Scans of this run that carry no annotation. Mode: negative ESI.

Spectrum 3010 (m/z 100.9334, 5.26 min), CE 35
51.9009:34 57.0344:33 83.0054:29 100.9334:100

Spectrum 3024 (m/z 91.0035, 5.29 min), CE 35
51.5394:93 52.9917:86 60.6877:100 63.7412:91 66.6576:95 79.5008:84 86.9464:88

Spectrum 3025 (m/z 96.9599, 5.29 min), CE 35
57.8922:1 78.8790:1 78.9587:42 79.9570:42 96.9598:100

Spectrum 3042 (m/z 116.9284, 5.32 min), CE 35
71.0499:54 73.0292:8 99.9255:100 116.9282:90

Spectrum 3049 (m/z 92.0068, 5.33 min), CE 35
53.8659:80 58.8834:73 63.2690:82 75.4451:90 87.3448:100 90.3174:78

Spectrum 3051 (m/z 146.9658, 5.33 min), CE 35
61.9880:100 102.9317:4

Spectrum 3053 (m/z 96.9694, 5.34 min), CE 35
78.9587:88 79.9570:100 80.7411:2

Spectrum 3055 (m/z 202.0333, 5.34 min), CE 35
61.9880:100 116.9282:9 117.0554:7 163.0164:6

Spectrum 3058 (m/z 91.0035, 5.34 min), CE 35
53.7215:100 55.0459:86 60.8457:100 66.5870:92

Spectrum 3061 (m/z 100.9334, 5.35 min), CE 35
51.0177:37 83.9304:39 100.9332:100

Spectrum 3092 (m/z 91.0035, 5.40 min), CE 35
50.3411:97 56.0446:87 61.0281:88 62.8476:100 66.5343:95 76.4451:85

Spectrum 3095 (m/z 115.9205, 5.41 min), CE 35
74.0242:6 97.9311:10 99.9255:100 102.8845:6 115.9204:80

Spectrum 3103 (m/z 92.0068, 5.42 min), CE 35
50.5246:84 52.0452:94 57.6132:100 58.6295:97

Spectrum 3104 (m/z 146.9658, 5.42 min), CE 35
61.9881:100 102.9317:3

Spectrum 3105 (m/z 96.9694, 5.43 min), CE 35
67.3682:2 78.5051:2 78.9587:100 79.9570:95

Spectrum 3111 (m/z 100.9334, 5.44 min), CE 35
99.0319:41 100.9334:100

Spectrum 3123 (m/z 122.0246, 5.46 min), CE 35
58.9523:33 61.9881:54 66.0346:32 92.0265:62 94.0296:100 96.9376:26 122.0245:82

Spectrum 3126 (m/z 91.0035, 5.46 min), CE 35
52.8334:89 53.2589:91 54.3787:81 57.0937:100 57.7289:91 60.5381:94 61.6591:91 71.6975:85 76.7203:93 77.4827:86 85.1794:88 88.2928:100 89.2348:91

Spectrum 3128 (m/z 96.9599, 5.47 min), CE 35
78.9587:37 79.9570:45 80.9686:1 96.9598:100

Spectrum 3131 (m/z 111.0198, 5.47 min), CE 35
79.9569:32 85.0826:15 111.0197:100

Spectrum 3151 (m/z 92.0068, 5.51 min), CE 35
50.6179:82 53.7011:88 69.0107:96 84.4703:100 85.0713:93 90.0439:88

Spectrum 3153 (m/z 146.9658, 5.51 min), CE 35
61.9881:100 102.9316:4

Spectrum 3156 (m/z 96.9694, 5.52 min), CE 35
58.9639:2 78.9587:95 79.9571:100

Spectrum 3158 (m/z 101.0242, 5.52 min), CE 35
83.9305:72 101.0240:100

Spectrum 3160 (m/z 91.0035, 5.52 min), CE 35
60.8534:74 66.8694:84 69.0221:100 74.7772:75 75.0137:80 85.4275:71 88.2223:87

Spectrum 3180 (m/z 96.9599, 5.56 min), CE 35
67.9748:1 78.9587:37 79.9571:43 96.9598:100

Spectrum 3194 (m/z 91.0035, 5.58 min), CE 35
50.0421:87 51.3582:91 58.3313:90 59.4594:100 62.0864:86 67.5334:88 73.9075:91 77.8098:95 83.5340:98

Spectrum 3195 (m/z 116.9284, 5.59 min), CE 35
71.0500:4 73.0292:6 99.9255:100 116.9282:89

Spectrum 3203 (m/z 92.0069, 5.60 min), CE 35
51.3661:80 56.0050:73 57.4773:100

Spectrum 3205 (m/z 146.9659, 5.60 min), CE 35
61.9880:100 102.9318:4

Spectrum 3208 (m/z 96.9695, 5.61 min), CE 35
58.9300:3 58.9759:2 78.0062:2 78.9587:99 79.9571:100

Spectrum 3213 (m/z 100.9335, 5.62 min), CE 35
55.1687:29 63.9980:29 82.5615:29 95.4465:31 99.3796:25 100.9333:100

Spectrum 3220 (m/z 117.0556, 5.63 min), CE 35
71.0499:3 73.0292:7 99.9255:100 100.9257:3 117.0555:2

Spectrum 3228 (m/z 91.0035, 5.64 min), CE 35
51.1192:100 51.8366:84 53.3816:80 54.7355:84 56.2317:90 56.5974:93 68.3779:75 71.9922:80

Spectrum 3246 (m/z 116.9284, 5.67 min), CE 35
71.0500:3 73.0292:7 99.9255:100 116.9282:87

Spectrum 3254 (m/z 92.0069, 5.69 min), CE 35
59.0194:100 68.8964:86 71.9539:80 89.0471:85

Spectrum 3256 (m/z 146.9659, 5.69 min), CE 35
61.9881:100 102.9316:4

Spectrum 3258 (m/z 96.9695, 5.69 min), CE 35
78.9587:95 79.9570:100 88.0627:2

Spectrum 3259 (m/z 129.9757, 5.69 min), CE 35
61.9880:100 86.9988:2 88.0400:8

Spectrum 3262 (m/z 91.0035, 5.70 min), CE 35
51.5142:95 51.5907:100 60.0527:86 69.7567:83 78.0532:87

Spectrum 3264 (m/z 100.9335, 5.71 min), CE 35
57.0343:53 92.9089:41 100.9333:100

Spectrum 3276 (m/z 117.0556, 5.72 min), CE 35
71.0498:4 73.0292:6 99.9255:100

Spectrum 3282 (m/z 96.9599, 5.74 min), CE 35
68.9240:1 78.9587:47 79.9571:49 96.9598:100

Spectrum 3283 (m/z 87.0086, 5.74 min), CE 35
75.9282:26 87.0085:100

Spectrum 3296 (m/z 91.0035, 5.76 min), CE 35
57.0546:93 58.5043:90 59.6944:79 59.9627:86 68.1183:88 69.7764:80 70.0012:86 79.1894:100 80.7085:87

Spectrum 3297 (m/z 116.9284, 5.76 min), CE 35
71.0499:3 73.0292:7 99.9255:100 116.9282:82

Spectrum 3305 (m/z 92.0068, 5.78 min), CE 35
55.4919:83 81.6539:83 85.7225:100 86.0718:87 87.1526:90 89.8517:100

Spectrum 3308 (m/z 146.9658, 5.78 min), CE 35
61.9880:100 101.0241:2 102.9317:4

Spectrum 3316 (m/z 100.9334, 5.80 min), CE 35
54.0495:34 93.0158:34 100.9333:100

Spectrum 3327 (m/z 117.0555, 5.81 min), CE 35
71.0499:3 73.0292:7 99.9255:100 100.9255:2

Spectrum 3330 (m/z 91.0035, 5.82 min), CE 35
54.9252:86 65.9653:96 71.9497:100

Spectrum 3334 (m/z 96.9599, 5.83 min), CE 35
60.0580:1 74.0934:1 78.9587:43 79.9570:44 91.9117:1 96.9598:100

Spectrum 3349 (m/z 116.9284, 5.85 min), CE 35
71.0499:3 73.0291:6 99.9255:100 116.9282:84

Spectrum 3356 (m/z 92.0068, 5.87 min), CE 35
50.8392:94 52.0127:92 57.2687:93 59.0440:93 60.4683:92 75.9837:98 83.6563:100

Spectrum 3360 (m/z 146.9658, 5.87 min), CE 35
61.9881:100 102.9317:3

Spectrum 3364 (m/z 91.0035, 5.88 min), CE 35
68.6169:100 76.7397:98 79.7926:92 86.5147:95

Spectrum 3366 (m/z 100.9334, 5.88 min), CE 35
61.9928:34 83.9306:45 92.0472:35 100.9333:100

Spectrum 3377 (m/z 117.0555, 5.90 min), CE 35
71.0499:2 73.0292:6 99.9255:100

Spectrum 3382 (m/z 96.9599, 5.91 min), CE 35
53.9034:1 78.9587:46 79.9571:45 96.9598:100

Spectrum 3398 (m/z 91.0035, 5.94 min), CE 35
56.4463:100 65.1180:81 70.9925:99

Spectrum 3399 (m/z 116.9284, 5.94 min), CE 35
71.0500:3 73.0292:6 99.9255:100 116.9282:85

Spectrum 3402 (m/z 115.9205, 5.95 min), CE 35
54.9196:5 74.0243:6 97.9310:6 99.9255:100 115.9204:82

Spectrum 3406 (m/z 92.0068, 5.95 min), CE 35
61.4457:79 72.1573:100 85.6739:82

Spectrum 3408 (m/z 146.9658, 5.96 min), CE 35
61.9881:100 102.9315:3

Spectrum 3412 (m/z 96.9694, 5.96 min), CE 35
60.8949:2 71.9870:3 78.9587:83 79.9571:100

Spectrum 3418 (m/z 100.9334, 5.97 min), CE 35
54.0814:34 56.0863:36 57.9751:32 58.0157:38 83.9306:44 100.9334:100

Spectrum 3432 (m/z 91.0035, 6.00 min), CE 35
50.3278:94 56.5461:86 63.3710:93 63.5737:88 84.3892:100

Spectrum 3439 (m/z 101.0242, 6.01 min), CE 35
89.0069:51 101.0241:100

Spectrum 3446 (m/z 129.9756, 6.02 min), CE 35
61.9880:100 88.0401:9 100.9330:2

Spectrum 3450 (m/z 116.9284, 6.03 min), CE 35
71.0500:3 73.0292:5 99.9255:100 116.9282:82

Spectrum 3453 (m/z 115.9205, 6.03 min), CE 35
51.2579:5 51.3732:4 56.2261:5 60.6382:4 60.9292:4 70.6450:5 74.1483:5 86.4797:4 99.9255:100 115.9204:85

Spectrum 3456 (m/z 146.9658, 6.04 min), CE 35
61.9881:100 102.9318:4

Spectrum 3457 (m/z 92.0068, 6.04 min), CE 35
50.1691:70 50.5229:78 62.4392:75 68.0841:75 79.8921:100 82.6873:65 83.5622:75 84.1513:74

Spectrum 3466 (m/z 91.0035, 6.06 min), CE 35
52.8120:91 53.7411:100 53.8489:89 58.5555:88

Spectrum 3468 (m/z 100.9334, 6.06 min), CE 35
57.0343:47 83.9306:43 100.9334:100

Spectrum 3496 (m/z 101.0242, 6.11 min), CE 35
61.9231:52 83.9306:100 101.0240:77

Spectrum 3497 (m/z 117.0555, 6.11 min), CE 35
71.0500:2 73.0292:6 99.9255:100

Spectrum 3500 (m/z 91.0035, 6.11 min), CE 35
53.7198:85 55.6524:87 59.1855:87 76.0097:75 79.2308:93 84.8527:88 89.4711:100

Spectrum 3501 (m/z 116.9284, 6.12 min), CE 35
71.0499:3 73.0292:6 99.9255:100 116.9282:91

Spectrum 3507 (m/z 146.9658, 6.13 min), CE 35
61.9881:100 102.9319:4

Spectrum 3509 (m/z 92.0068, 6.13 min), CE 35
57.0554:93 63.0003:100 82.4883:92

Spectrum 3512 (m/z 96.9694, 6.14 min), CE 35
59.0064:2 78.9587:87 79.9571:100

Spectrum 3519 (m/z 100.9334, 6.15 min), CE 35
59.4150:32 60.8848:34 77.4353:37 81.3947:33 100.9334:100

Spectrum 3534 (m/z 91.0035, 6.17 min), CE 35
51.4948:99 51.5303:95 55.7515:83 55.9597:95 61.7108:74 71.7368:100 73.3190:81 74.0613:75

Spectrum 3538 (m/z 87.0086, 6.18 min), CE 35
59.0691:32 87.0085:100

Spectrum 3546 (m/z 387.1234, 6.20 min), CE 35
79.0562:17 96.9694:37 101.0062:21 109.1296:17 150.0922:22 162.0915:16 205.1345:46 228.0816:17 297.1452:60 297.8190:16 317.0226:19 387.1233:100

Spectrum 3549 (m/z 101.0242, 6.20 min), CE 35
61.0274:85 83.9306:100 94.9360:85

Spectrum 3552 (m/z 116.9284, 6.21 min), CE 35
71.0500:2 73.0292:7 99.9255:100 116.9282:87

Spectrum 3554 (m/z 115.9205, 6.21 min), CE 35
59.0168:5 97.9311:6 99.9255:100 115.9204:78

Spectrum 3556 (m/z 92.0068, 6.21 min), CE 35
56.7651:100 60.7577:91 62.0656:86 62.1389:85 64.4435:99

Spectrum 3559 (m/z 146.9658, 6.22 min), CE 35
61.9881:100 102.9320:3

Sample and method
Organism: Homo sapiens
Acquired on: Thermo Fusion Tribrid Orbitrap
Run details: material: colon biopsy; treatment: before FMT-AID; clinical group: ulcerative colitis; chromatography: Reversed phase; ACQUITY UPLC CSH C18 (100 x 1 mm, 1.7 um); sample source: Biopsy; factor: Pre-FMT
Study: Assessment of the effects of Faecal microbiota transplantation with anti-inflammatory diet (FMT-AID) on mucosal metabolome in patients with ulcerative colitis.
